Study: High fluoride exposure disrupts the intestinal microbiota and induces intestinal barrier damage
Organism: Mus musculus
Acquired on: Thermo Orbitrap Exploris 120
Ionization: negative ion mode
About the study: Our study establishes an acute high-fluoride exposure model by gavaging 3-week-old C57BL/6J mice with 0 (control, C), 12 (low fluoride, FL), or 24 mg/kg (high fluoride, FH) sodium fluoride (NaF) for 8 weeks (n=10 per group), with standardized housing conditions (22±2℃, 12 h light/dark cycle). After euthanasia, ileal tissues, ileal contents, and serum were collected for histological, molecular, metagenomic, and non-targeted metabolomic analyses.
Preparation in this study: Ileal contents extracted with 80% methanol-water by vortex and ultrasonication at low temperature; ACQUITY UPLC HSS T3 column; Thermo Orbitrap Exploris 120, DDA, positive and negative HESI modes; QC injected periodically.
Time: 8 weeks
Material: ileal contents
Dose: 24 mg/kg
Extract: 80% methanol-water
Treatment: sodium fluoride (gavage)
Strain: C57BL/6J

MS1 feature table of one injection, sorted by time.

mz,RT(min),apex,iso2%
439.2690,4.77,6.2e5,-
231.9312,4.77,5.8e5,-
543.2624,4.77,4.9e5,-
214.8590,4.77,4.6e5,-
393.2640,4.77,4.0e5,-
421.2586,4.78,1.0e6,-
305.1241,4.78,1.0e6,-
883.3770,4.78,6.4e5,22
153.8682,4.78,5.1e5,-
599.3431,4.78,4.6e5,-
85.0498,4.78,3.6e5,-
520.3636,4.79,2.7e6,6
463.3056,4.79,2.3e6,-
476.3003,4.79,6.4e5,-
563.2309,4.79,4.1e5,29
509.3111,4.79,2.1e6,-
469.2798,4.79,1.7e6,-
654.2729,4.79,1.2e6,17
112.9854,4.79,8.7e5,-
307.1908,4.79,7.5e5,-
372.2381,4.80,9.4e5,-
433.2587,4.80,6.6e5,-
572.2894,4.80,6.1e5,-
459.2744,4.80,5.7e5,-
435.2746,4.80,4.5e5,-
578.1355,4.80,3.6e5,-
117.9284,4.80,2.6e6,-
473.3264,4.80,1.9e6,6
975.4710,4.80,9.3e5,46
285.2066,4.80,6.1e5,-
439.1789,4.80,5.1e5,-
372.1842,4.80,4.7e5,-
939.4942,4.81,2.7e6,22
525.2519,4.81,2.4e6,-
309.2065,4.81,1.4e6,-
305.6257,4.82,3.9e5,-
487.3059,4.82,1.7e6,-
288.6189,4.82,1.5e6,-
243.1597,4.82,1.3e6,-
495.2953,4.82,1.2e6,-
618.2729,4.82,1.3e6,-
488.2678,4.82,1.0e6,-
472.2001,4.82,9.6e5,-
533.3115,4.82,6.6e5,-
651.4106,4.82,3.6e5,-
417.2597,4.83,5.4e5,-
811.5350,4.84,2.5e6,-
515.3011,4.84,2.4e6,-
501.3213,4.84,3.2e6,7
193.0866,4.84,6.2e5,-
501.2865,4.84,5.2e5,-
538.3196,4.84,5.0e5,-
522.2524,4.85,1.2e6,-
797.5567,4.85,1.1e6,-
959.6068,4.85,6.2e5,-
547.3270,4.85,4.2e5,-
117.9284,4.85,2.6e6,-
652.2572,4.85,1.8e6,-
958.6033,4.85,6.1e5,-
435.2743,4.85,5.3e5,-
376.2960,4.85,5.0e5,-
608.4237,4.85,3.9e5,-
391.2841,4.86,4.9e5,-
801.4262,4.86,4.6e5,-
379.2482,4.86,4.1e5,-
588.3087,4.86,3.7e5,39
323.1858,4.86,4.3e5,-
607.4206,4.87,7.9e5,-
192.9285,4.87,6.0e5,-
506.3481,4.87,5.9e5,-
311.2221,4.87,2.5e6,-
255.1597,4.87,1.2e6,-
309.2064,4.87,9.6e5,-
237.1127,4.87,7.7e5,-
473.2521,4.87,7.6e5,-
553.1941,4.87,6.8e5,-
197.8076,4.88,2.1e6,-
195.8105,4.88,1.8e6,-
343.2480,4.88,1.5e6,-
468.2596,4.88,1.2e6,-
199.8046,4.88,1.0e6,-
390.2408,4.88,8.8e5,-
234.8194,4.88,4.7e5,-
521.2051,4.88,4.3e5,-
571.2901,4.88,4.2e5,-
505.1888,4.88,1.3e6,-
128.0099,4.88,7.9e5,-
153.8682,4.88,5.2e5,-
799.5705,4.88,4.6e5,-
416.2106,4.88,3.7e5,-
467.3114,4.88,3.6e5,-
475.2669,4.89,1.7e6,-
471.3103,4.89,1.3e6,-
277.7695,4.89,8.8e5,-
525.3030,4.89,6.9e5,-
849.5255,4.89,6.5e5,-
279.7665,4.89,6.5e5,-
557.2055,4.89,5.4e5,-
960.6175,4.89,5.0e5,-
315.2534,4.89,1.5e6,-
311.1858,4.89,8.5e5,-
879.5990,4.89,7.5e5,-
129.0191,4.89,5.4e5,-
935.5544,4.90,6.5e5,-
461.2893,4.90,5.6e5,-
132.9231,4.90,2.1e6,-
933.4974,4.90,1.9e6,-
704.9022,4.90,1.1e6,-
839.5564,4.90,7.7e5,-
90.9534,4.90,7.6e5,-
881.5325,4.90,7.2e5,-
855.5493,4.90,7.0e5,-
818.6260,4.90,4.8e5,-
492.7623,4.90,4.5e5,-
128.0350,4.90,3.6e5,-
767.4764,4.91,1.4e6,-
203.8942,4.91,1.3e6,-
146.9215,4.91,8.3e5,-
869.5746,4.91,6.9e5,-
203.8877,4.91,6.2e5,-
501.2624,4.91,5.6e5,-
204.1392,4.91,5.5e5,-
453.5367,4.91,5.4e5,-
783.4708,4.91,4.9e5,-
239.0590,4.91,1.2e6,-
113.3223,4.91,9.7e5,-
116.9207,4.91,8.1e5,-
102.9317,4.91,7.9e5,-
204.1447,4.91,5.9e5,-
132.8677,4.91,5.7e5,-
101.8204,4.91,4.4e5,-
934.5028,4.91,1.2e6,-
799.4651,4.91,9.5e5,-
99.9257,4.91,5.0e5,-
854.5423,4.92,1.8e6,-
505.2096,4.92,1.6e6,-
915.4888,4.92,1.6e6,62
90.3953,4.92,8.0e5,-
820.5836,4.92,6.9e5,-
768.4779,4.92,6.1e5,-
878.5644,4.92,5.4e5,-
523.2204,4.92,1.6e6,-
807.4692,4.92,7.9e5,-
956.4927,4.92,6.8e5,-
497.3114,4.93,1.1e6,-
793.4361,4.93,7.9e5,-
909.6085,4.93,7.3e5,-
401.1795,4.93,4.5e5,-
873.5896,4.93,1.3e6,-
401.2002,4.93,1.1e6,-
500.7592,4.93,1.1e6,-
536.2977,4.93,7.0e5,-
831.4716,4.93,6.5e5,-
465.3215,4.93,5.8e5,-
547.1973,4.93,5.3e5,-
594.3059,4.94,9.4e5,-
554.3159,4.94,8.1e5,-
119.0347,4.94,5.5e5,-
483.2947,4.94,5.3e5,-
475.2668,4.94,2.0e6,-
607.1293,4.94,1.8e6,-
555.2106,4.94,1.5e6,39
955.4853,4.94,8.1e5,-
307.1908,4.94,6.4e5,-
721.4282,4.94,4.6e5,-
797.5557,4.95,4.6e5,-
217.8535,4.95,1.1e6,-
177.0917,4.95,6.3e5,-
487.3057,4.95,6.1e5,-
693.2831,4.95,6.0e5,-
400.2694,4.95,4.5e5,-
315.2534,4.96,3.3e6,-
343.2480,4.96,6.2e5,-
342.2276,4.96,5.7e5,-
597.3261,4.96,4.4e5,-
221.0817,4.96,3.6e5,-
607.4206,4.96,8.3e5,-
377.2325,4.96,4.7e5,-
735.5038,4.96,4.4e5,-
524.2985,4.97,2.5e6,-
499.3059,4.97,1.2e6,-
361.1831,4.97,3.9e5,-
391.2843,4.97,2.8e6,-
296.6164,4.97,2.8e6,-
783.5765,4.97,1.4e6,17
427.1419,4.97,1.3e6,-
509.2205,4.97,7.3e5,-
539.2152,4.97,6.0e5,36
491.2097,4.97,5.8e5,-
427.2610,4.97,5.3e5,-
101.0242,4.97,5.0e5,-
330.2362,4.97,3.9e5,-
363.1932,4.97,3.9e5,-
459.2724,4.97,3.9e5,-
349.1999,4.97,3.8e5,-
390.2121,4.97,3.8e5,-
474.2851,4.98,4.3e5,-
523.1091,4.98,4.1e5,-
288.6190,4.98,1.4e6,-
375.2163,4.98,5.0e5,-
